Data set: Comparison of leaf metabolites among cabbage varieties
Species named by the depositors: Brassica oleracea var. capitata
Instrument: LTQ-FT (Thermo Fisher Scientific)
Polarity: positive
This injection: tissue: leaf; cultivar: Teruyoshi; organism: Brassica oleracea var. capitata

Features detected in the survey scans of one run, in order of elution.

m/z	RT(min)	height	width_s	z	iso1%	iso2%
311.995	0.16	6.1e4	9	-	-	-
235.180	0.38	2.1e5	8	1	13	-
811.420	0.41	1.7e5	10	-	-	-
311.995	0.41	1.0e5	13	1	17	-
378.035	0.41	6.3e4	10	-	-	-
308.001	0.43	4.3e5	9	1	12	-
235.180	0.87	1.5e5	19	1	18	-
311.995	0.87	7.4e4	31	-	-	-
376.038	0.87	5.0e4	30	-	-	-
609.269	0.87	4.6e4	72	-	-	-
308.001	1.05	2.0e5	8	-	-	-
311.995	1.13	6.0e4	11	-	-	-
235.180	1.44	1.3e5	17	1	21	-
311.995	1.44	5.0e4	26	1	17	-
376.038	1.44	4.7e4	33	-	-	-
235.180	1.70	2.0e5	6	-	-	-
311.995	1.72	1.1e5	14	1	18	-
378.035	1.72	6.9e4	20	-	-	-
311.001	1.72	5.6e4	14	-	-	-
810.417	1.90	6.0e5	7	2	84	-
308.001	1.90	5.0e5	11	1	14	-
235.180	1.90	2.2e5	23	1	2	-
376.038	1.90	8.7e4	23	1	16	90
311.001	1.90	6.6e4	14	-	-	-
540.613	1.90	5.5e4	7	3	50	-
265.954	1.90	4.9e4	7	-	-	-
818.415	1.90	4.4e4	7	2	80	-
267.951	1.90	4.2e4	26	-	-	-
236.184	1.90	4.1e4	12	-	-	-
376.038	2.01	4.7e4	9	-	-	-
235.180	2.24	1.1e5	14	1	18	-
308.000	2.40	4.3e5	8	1	14	86
810.918	2.40	3.7e5	18	-	-	-
810.900	2.40	8.8e4	11	-	-	-
810.373	2.40	8.2e4	17	-	-	-
376.038	2.40	6.4e4	21	1	13	99
265.954	2.40	4.1e4	18	-	-	-
236.184	2.40	4.1e4	19	-	-	-
267.951	2.40	4.0e4	20	-	-	-
609.269	2.45	5.9e4	22	1	29	-
376.038	2.47	5.5e4	23	1	18	-
309.998	2.53	1.7e5	20	-	-	-
311.995	2.66	4.9e4	12	-	-	-
309.997	2.86	2.1e5	12	1	11	30
308.002	2.92	1.7e5	9	1	14	-
235.180	2.95	1.3e5	12	-	-	-
376.038	3.03	4.3e4	28	1	17	97
235.180	3.41	1.3e5	24	1	20	-
311.995	3.41	4.6e4	10	1	26	-
308.002	3.48	1.8e5	10	1	15	-
609.269	3.51	5.0e4	49	-	-	-
810.416	3.63	4.5e5	8	2	86	-
308.001	3.63	3.9e5	11	1	12	80
235.180	3.63	2.0e5	22	1	19	-
311.995	3.63	1.0e5	8	1	16	6
376.038	3.63	7.1e4	25	1	14	85
611.288	3.63	5.7e4	33	-	-	-
267.951	3.63	4.2e4	5	-	-	-
235.180	3.98	1.2e5	10	-	-	-
376.038	4.04	6.8e4	32	-	-	-
235.180	4.27	1.7e5	13	-	-	-
311.995	4.27	7.7e4	25	1	14	9
309.004	4.27	4.6e4	11	-	-	-
376.038	4.49	4.4e4	7	-	-	-
235.180	4.59	1.6e5	17	1	14	-
609.269	4.59	6.7e4	13	-	-	-
376.038	4.59	5.2e4	16	-	-	-
309.995	4.59	4.7e4	8	-	-	-
307.994	4.59	4.1e4	9	1	16	86
378.035	4.81	4.9e4	13	-	-	-
235.180	4.92	2.0e5	46	1	21	-
311.995	4.92	1.0e5	28	1	17	-
810.399	4.92	1.0e5	15	2	81	-
810.373	4.92	8.4e4	15	2	82	-
376.038	4.92	7.1e4	30	1	17	4
309.004	4.92	5.4e4	36	1	3	108
265.954	4.92	4.5e4	29	-	-	-
376.038	5.44	4.8e4	10	1	17	-
376.038	5.57	5.1e4	7	-	-	-
235.180	5.61	1.6e5	14	-	-	-
311.995	5.61	5.1e4	16	-	-	-
235.180	5.83	1.6e5	20	1	20	-
311.995	5.83	6.5e4	20	1	17	9
311.995	6.09	4.8e4	8	-	-	-
378.041	6.17	9.1e5	10	-	-	-
609.269	6.17	1.6e5	11	-	-	-
609.305	6.17	1.4e5	12	-	-	-
235.181	6.17	9.5e4	8	1	28	-
376.040	6.17	5.9e4	9	-	-	-
327.117	6.22	6.7e4	4	-	-	-
147.076	6.22	4.4e4	6	-	-	-
177.062	6.25	9.2e4	7	-	-	-
325.116	6.27	2.3e5	9	-	-	-
325.119	6.27	8.6e4	9	-	-	-
427.095	6.27	4.3e4	9	-	-	-
1189.433	6.30	6.4e4	8	1	61	-
276.119	6.39	3.7e5	7	-	-	-
494.153	6.39	1.4e5	27	1	29	-
276.114	6.39	6.9e4	7	-	-	-
836.269	6.39	4.7e4	16	-	-	-
458.186	6.42	3.5e5	7	-	-	-
618.235	6.42	3.2e5	7	1	19	-
276.117	6.42	1.0e5	9	-	-	-
1065.311	6.42	6.9e4	13	1	51	-
458.173	6.42	4.9e4	7	-	-	-
381.070	6.42	4.3e4	24	-	-	-
618.211	6.42	4.3e4	7	-	-	-
800.303	6.42	4.1e4	7	-	-	-
446.186	6.42	4.0e4	13	-	-	-
503.208	6.44	1.0e5	9	-	-	-
685.239	6.44	9.6e4	9	-	-	-
490.170	6.44	6.9e4	13	-	-	-
458.181	6.44	6.3e4	10	-	-	-
490.161	6.44	5.8e4	9	-	-	-
543.132	6.44	4.6e4	10	-	-	-
702.253	6.44	4.2e4	10	-	-	-
377.041	6.44	4.0e4	13	-	-	-
490.176	6.47	4.5e5	9	1	11	-
723.195	6.47	1.7e5	16	1	25	-
1044.382	6.47	1.5e5	13	1	30	13
832.293	6.47	6.2e4	9	-	-	-
702.235	6.47	4.6e4	13	1	23	-
360.150	6.51	5.6e5	18	1	17	-
702.266	6.51	3.3e5	15	1	21	-
381.079	6.51	3.1e5	26	1	15	7
489.192	6.51	1.0e5	20	1	23	-
360.146	6.51	7.4e4	16	1	20	-
380.032	6.51	5.9e4	18	-	-	-
504.192	6.54	4.3e5	8	1	20	-
264.071	6.54	3.2e5	12	1	12	-
378.035	6.54	2.2e5	24	-	-	-
264.069	6.54	6.0e4	12	-	-	-
846.308	6.54	5.8e4	8	-	-	-
606.187	6.54	5.4e4	11	-	-	-
264.066	6.54	5.2e4	12	-	-	-
623.214	6.57	8.8e4	11	-	-	-
677.180	6.57	8.4e4	8	-	-	-
335.064	6.57	7.4e4	7	-	-	-
644.143	6.57	5.1e4	10	-	-	-
380.032	6.65	8.3e4	21	-	-	-
522.202	6.65	5.7e4	9	-	-	-
377.041	6.70	4.9e4	26	1	21	73
263.016	6.75	1.0e5	12	-	-	-
1139.651	6.75	4.4e4	27	1	68	-
242.087	6.80	1.0e5	12	-	-	-
1118.721	6.80	4.6e4	19	-	-	-
555.134	6.89	9.4e5	7	-	-	-
541.118	6.89	2.5e5	7	-	-	-
438.055	6.89	1.8e5	8	-	-	-
342.139	6.89	1.1e5	8	-	-	-
1495.800	6.89	8.3e4	14	-	-	-
308.091	6.92	4.5e5	7	-	-	-
308.089	6.92	1.1e5	8	-	-	-
159.112	6.92	8.0e4	8	-	-	-
308.084	6.92	7.2e4	7	-	-	-
235.178	7.06	5.0e4	62	-	-	-
249.206	7.14	4.1e4	23	-	-	-
235.180	7.18	1.5e5	28	1	21	-
380.032	7.18	8.5e4	59	-	-	-
1139.650	7.24	4.1e4	32	1	62	-
376.029	7.46	4.9e4	139	-	-	-
377.041	7.49	5.8e4	128	-	-	-
235.180	7.52	1.5e5	32	1	25	-
360.150	7.52	4.3e4	25	-	-	-
379.038	7.78	4.4e4	40	-	-	-
379.038	7.97	4.6e4	18	-	-	-
210.061	8.04	6.9e4	14	-	-	-
210.061	8.11	6.7e4	10	-	-	-
380.032	8.21	8.1e4	98	1	23	-
235.180	8.49	1.4e5	213	-	-	-
1118.720	9.06	8.3e4	289	-	-	-
376.029	9.12	4.5e4	74	-	-	-
235.181	9.16	1.2e5	11	1	25	-
377.041	9.27	4.7e4	15	-	-	-
308.091	10.03	1.1e6	6	-	-	-
308.088	10.03	2.8e5	6	-	-	-
308.084	10.03	2.2e5	6	-	-	-
348.070	10.03	4.3e4	6	-	-	-
437.972	10.21	7.8e4	9	-	-	-
379.038	10.23	4.2e4	175	-	-	-
438.980	10.26	6.7e4	16	-	-	-
210.061	10.29	1.8e5	13	1	5	-
402.087	10.29	9.3e4	11	-	-	-
409.019	10.29	9.1e4	14	-	-	-
377.041	10.31	5.3e4	90	-	-	-
210.061	10.42	6.6e4	7	-	-	-
1119.724	10.60	5.4e4	291	-	-	-
332.134	10.78	4.3e4	14	-	-	-
171.076	10.84	6.6e4	14	-	-	-
259.092	10.87	1.2e5	14	-	-	-
540.612	11.22	4.1e4	46	-	-	-
307.083	11.26	5.8e4	18	2	22	-
377.041	11.26	4.6e4	77	-	-	-
469.353	11.26	4.1e4	49	1	38	-
173.128	11.71	9.1e4	17	-	-	-
173.128	12.06	3.5e5	10	1	12	-
173.126	12.06	6.8e4	7	-	-	-
810.900	12.06	5.1e4	16	1	35	-
173.127	12.08	9.3e4	11	-	-	-
1232.789	12.08	4.6e4	16	1	99	-
173.128	12.13	4.9e5	9	1	9	-
132.102	12.13	6.3e4	9	-	-	-
609.269	12.13	5.3e4	615	1	33	-
182.081	12.21	1.3e5	7	-	-	-
263.142	12.24	9.7e4	13	-	-	-
369.129	12.24	4.2e4	5	-	-	-
173.129	12.27	1.1e5	10	-	-	-
297.039	12.30	6.2e4	13	-	-	-
377.041	12.41	4.5e4	19	-	-	-
173.126	12.50	9.1e4	11	-	-	-
380.300	12.50	4.7e4	6	-	-	-
1232.789	12.50	4.5e4	13	-	-	-
132.102	12.50	4.3e4	10	-	-	-
173.128	12.53	4.6e5	11	1	7	-
384.222	12.53	4.0e5	11	1	12	-
173.127	12.53	7.1e4	11	-	-	-
384.218	12.53	6.9e4	11	-	-	-
173.129	12.53	5.8e4	13	-	-	-
174.132	12.53	5.1e4	12	-	-	-
270.154	12.81	1.9e5	9	-	-	-
253.128	12.81	1.2e5	9	-	-	-
270.153	12.81	4.0e4	10	-	-	-
206.102	12.91	5.3e4	8	-	-	-
540.612	12.97	4.5e4	121	-	-	-
781.261	13.00	6.4e4	9	-	-	-
798.287	13.00	5.0e4	9	-	-	-
391.084	13.16	5.8e4	10	-	-	-
325.139	13.74	1.0e6	9	1	14	-
325.136	13.74	1.9e5	9	1	12	-
235.181	13.77	1.6e5	11	-	-	-
377.041	13.87	5.6e4	132	-	-	-
469.353	13.99	5.3e4	111	-	-	-
235.180	14.18	2.0e5	110	1	22	-
337.160	14.39	4.2e4	18	-	-	-
412.196	14.52	1.9e5	10	-	-	-
506.186	14.52	7.9e4	14	1	17	-
163.090	14.55	6.2e4	9	-	-	-
379.038	14.55	4.6e4	154	-	-	-
191.121	14.59	4.7e4	14	-	-	-
311.142	14.64	5.5e5	11	1	14	-
311.140	14.64	1.4e5	8	1	19	-
311.136	14.64	9.1e4	8	1	29	-
207.113	14.67	5.4e5	8	1	14	-
166.086	14.67	3.8e5	8	1	5	-
166.084	14.67	7.4e4	6	-	-	-
311.145	14.67	4.5e4	8	-	-	-
207.110	14.70	9.0e4	13	-	-	-
166.085	14.70	6.3e4	11	-	-	-
207.113	14.72	4.9e5	8	1	16	-
166.086	14.72	3.3e5	5	1	6	-
235.180	14.83	2.1e5	38	-	-	-
380.032	14.86	1.0e5	141	1	19	-
471.103	14.86	9.3e4	11	1	22	-
482.089	14.89	5.6e4	11	-	-	-
429.132	14.96	6.6e4	7	-	-	-
536.197	15.10	6.9e4	10	-	-	-
442.207	15.13	3.0e5	9	1	31	-
442.201	15.13	4.9e4	9	1	34	-
442.194	15.13	4.3e4	9	1	28	-
235.180	15.16	2.4e5	65	1	21	-
220.118	15.16	7.1e4	9	-	-	-
354.078	15.26	3.1e5	10	1	7	11
354.075	15.26	5.4e4	12	-	-	-
503.186	15.45	4.8e4	11	-	-	-
472.217	15.49	1.4e5	11	1	19	-
810.414	15.56	2.0e5	411	-	-	-
810.373	15.56	4.1e4	408	-	-	-
469.353	15.59	4.6e4	85	-	-	-
236.184	15.62	5.4e4	52	-	-	-
811.417	15.69	8.1e4	410	1	15	-
609.256	15.69	6.5e4	612	-	-	-
485.119	15.76	5.5e5	10	1	14	14
485.104	15.76	7.8e4	10	-	-	-
235.179	16.01	6.7e4	252	-	-	-
1119.724	16.10	8.7e4	118	-	-	-
342.104	16.14	5.4e4	11	-	-	-
1118.721	16.25	1.3e5	266	-	-	-
469.353	16.35	4.4e4	27	-	-	-
540.612	16.47	5.0e4	58	-	-	-
448.193	16.50	5.2e4	8	-	-	-
236.184	16.53	5.6e4	23	-	-	-
372.128	16.59	5.4e4	14	1	19	-
355.102	16.64	8.4e5	10	1	20	2
355.099	16.64	1.6e5	12	1	16	9
355.094	16.64	1.2e5	12	1	18	-
726.223	16.64	9.6e4	10	1	32	-
378.035	16.67	3.6e5	621	1	17	-
235.180	16.76	2.4e5	28	1	22	-
235.176	16.79	4.4e4	153	-	-	-
235.180	16.94	2.4e5	16	-	-	-
266.232	16.94	4.3e4	150	-	-	-
1123.677	16.97	4.7e4	24	1	72	-
205.097	17.03	1.9e5	10	1	16	-
205.097	17.11	3.5e5	10	1	8	-
670.184	17.11	2.3e5	10	1	27	-
246.123	17.11	1.9e5	10	-	-	-
857.248	17.11	1.5e5	8	1	33	-
205.094	17.11	6.7e4	10	1	15	-
370.114	17.11	5.5e4	8	-	-	-
246.122	17.11	4.4e4	10	-	-	-
653.158	17.14	5.1e5	8	1	28	8
1118.244	17.14	5.9e4	5	-	-	-
1021.262	17.14	4.1e4	7	-	-	-
449.067	17.17	1.6e5	10	-	-	-
369.111	17.23	1.1e6	12	1	19	5
466.095	17.23	1.1e6	16	1	16	10
817.173	17.23	6.0e5	12	1	31	11
1101.696	17.23	2.6e5	14	1	58	22
914.156	17.23	2.3e5	12	1	37	15
449.068	17.23	2.1e5	9	1	11	12
369.108	17.23	1.9e5	16	-	-	-
369.102	17.23	1.8e5	12	1	16	-
834.199	17.23	1.5e5	12	1	34	17
897.129	17.23	9.3e4	12	1	32	-
817.155	17.23	9.1e4	12	1	33	17
817.130	17.23	8.5e4	12	1	31	-
1057.341	17.23	6.0e4	16	1	53	-
1265.233	17.23	5.6e4	8	1	86	-
483.121	17.26	2.6e5	21	1	20	-
931.183	17.26	1.7e5	14	1	38	16
466.080	17.26	1.2e5	16	1	8	11
466.088	17.26	1.1e5	16	1	9	109
544.014	17.30	4.6e4	21	-	-	-
236.183	17.44	5.0e4	18	-	-	-
469.353	17.51	4.0e4	21	-	-	-
566.207	17.56	2.0e5	11	1	24	-
351.166	17.59	8.2e4	9	-	-	-
702.296	17.66	1.5e5	10	1	30	-
685.270	17.66	4.9e4	8	-	-	-
374.144	17.66	4.9e4	11	-	-	-
1123.676	17.73	6.2e4	61	-	-	-
469.353	17.99	4.9e4	44	1	38	-
540.612	18.03	4.6e4	65	-	-	-
376.029	18.06	6.5e4	498	-	-	-
236.184	18.06	5.7e4	53	-	-	-
404.154	18.16	4.3e4	7	-	-	-
386.050	18.21	2.4e5	8	-	-	-
266.232	18.21	4.8e4	136	-	-	-
339.107	18.34	2.5e5	11	1	24	-
339.104	18.34	5.6e4	9	-	-	-
355.102	18.36	2.3e5	12	1	12	-
355.099	18.36	4.7e4	11	-	-	-
318.156	18.46	1.3e6	9	1	2	2
319.159	18.46	2.8e5	11	1	7	-
318.153	18.46	2.8e5	9	1	26	8
318.149	18.46	2.6e5	9	1	26	-
876.259	18.48	4.1e4	7	-	-	-
441.099	18.51	7.7e4	11	-	-	-
235.180	18.57	2.7e5	108	-	-	-
388.254	18.57	4.2e4	9	-	-	-
700.280	18.60	2.9e5	9	1	31	-
479.078	18.72	1.2e5	11	1	19	-
399.119	18.72	1.1e5	20	1	16	23
513.131	18.72	1.0e5	14	1	17	-
496.089	18.72	7.0e4	14	1	17	-
399.128	18.72	5.1e4	12	-	-	-
991.203	18.72	4.9e4	11	1	40	-
399.122	18.75	7.0e5	11	1	17	4
496.105	18.75	5.7e5	11	1	19	11
877.194	18.75	1.8e5	11	1	27	-
974.176	18.75	1.1e5	11	1	35	-
399.111	18.75	9.1e4	11	1	15	28
1087.352	18.75	5.3e4	14	1	51	-
470.104	18.86	2.7e5	6	-	-	-
457.127	18.93	1.9e5	11	1	17	-
387.128	18.93	7.3e4	9	-	-	-
369.118	18.93	5.7e4	9	-	-	-
236.184	18.93	5.1e4	24	-	-	-
620.270	18.93	5.0e4	8	1	46	-
613.126	18.96	1.5e5	9	-	-	-
332.171	19.05	1.6e5	9	-	-	-
633.202	19.08	1.1e5	9	-	-	-
874.297	19.08	5.3e4	6	-	-	-
663.212	19.18	8.3e4	9	1	33	-
904.307	19.18	5.2e4	9	-	-	-
235.180	19.22	2.7e5	20	-	-	-
310.165	19.33	1.9e5	12	-	-	-
556.096	19.33	6.1e4	11	-	-	-
556.105	19.36	1.1e6	7	1	19	7
404.155	19.36	2.6e5	11	1	19	-
790.276	19.36	6.7e4	9	1	35	-
404.227	19.42	4.4e4	7	-	-	-
387.201	19.45	3.2e5	9	-	-	-
387.197	19.45	5.6e4	9	-	-	-
387.191	19.45	4.6e4	9	-	-	-
236.184	19.54	6.4e4	41	-	-	-
266.232	19.64	4.1e4	31	-	-	-
235.180	19.67	2.9e5	28	-	-	-
379.038	19.72	6.3e4	158	-	-	-
236.184	19.86	6.2e4	48	-	-	-
556.105	19.89	8.9e4	11	-	-	-
266.232	20.11	4.5e4	76	-	-	-
339.106	20.16	5.3e4	7	-	-	-
772.265	20.42	5.8e4	8	-	-	-
341.134	20.45	8.1e4	10	-	-	-
251.085	20.48	2.2e5	8	-	-	-
251.083	20.48	5.5e4	10	-	-	-
399.122	20.55	8.1e4	9	-	-	-
496.105	20.55	5.7e4	9	-	-	-
513.131	20.55	4.5e4	9	-	-	-
